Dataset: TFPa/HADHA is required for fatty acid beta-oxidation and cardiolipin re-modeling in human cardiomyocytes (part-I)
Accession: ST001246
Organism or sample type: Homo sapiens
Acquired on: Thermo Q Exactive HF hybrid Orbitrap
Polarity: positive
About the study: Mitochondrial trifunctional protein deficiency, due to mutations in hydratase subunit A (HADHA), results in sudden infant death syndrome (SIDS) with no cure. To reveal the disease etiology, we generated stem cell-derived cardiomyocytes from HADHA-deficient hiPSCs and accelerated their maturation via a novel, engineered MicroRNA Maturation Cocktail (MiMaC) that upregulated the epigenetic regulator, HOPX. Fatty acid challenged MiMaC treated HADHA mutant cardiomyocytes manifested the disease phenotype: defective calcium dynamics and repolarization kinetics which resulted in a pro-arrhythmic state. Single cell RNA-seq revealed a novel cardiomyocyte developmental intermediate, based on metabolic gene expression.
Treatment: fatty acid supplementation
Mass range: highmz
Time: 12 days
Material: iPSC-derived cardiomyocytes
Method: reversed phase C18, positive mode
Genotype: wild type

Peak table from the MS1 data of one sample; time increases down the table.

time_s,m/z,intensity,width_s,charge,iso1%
393,1270.982,2.2e5,5,2,136
393,1640.295,2.1e5,3,2,162
393,1651.806,1.9e5,4,-,-
393,1664.817,1.9e5,3,2,128
393,1591.771,1.7e5,3,2,211
393,1988.114,1.7e5,3,1,75
393,1573.259,1.6e5,4,-,-
393,1981.066,1.6e5,3,1,84
393,1781.376,1.6e5,5,-,-
393,1586.739,1.5e5,5,-,-
393,1578.745,1.5e5,5,1,63
393,1647.766,1.4e5,5,-,-
393,1958.571,1.3e5,2,2,137
393,1597.206,1.3e5,2,1,143
393,1997.563,1.2e5,2,-,-
393,1644.258,1.2e5,4,1,89
393,1644.755,1.2e5,5,1,60
393,1493.233,1.2e5,3,1,81
393,1486.160,1.2e5,8,1,114
393,1436.138,1.2e5,6,1,66
393,1706.307,1.2e5,5,1,132
393,1681.778,1.2e5,4,-,-
393,1221.955,1.1e5,4,-,-
393,1632.295,1.1e5,3,2,110
393,1226.489,9.7e4,4,-,-
393,1967.528,9.6e4,3,1,100
393,1537.188,9.1e4,6,1,118
393,1992.048,8.8e4,4,2,121
393,1968.042,8.8e4,2,1,100
393,1575.728,8.6e4,5,-,-
393,1952.516,8.5e4,4,-,-
393,1276.484,8.5e4,2,-,-
393,1555.178,8.3e4,4,1,66
393,1998.095,8.1e4,4,2,155
393,1263.942,8.1e4,4,-,-
393,1957.052,8.1e4,4,-,-
393,1560.179,8.0e4,5,-,-
393,1515.217,7.8e4,4,-,-
393,1590.750,7.7e4,5,-,-
393,1247.981,7.4e4,5,-,-
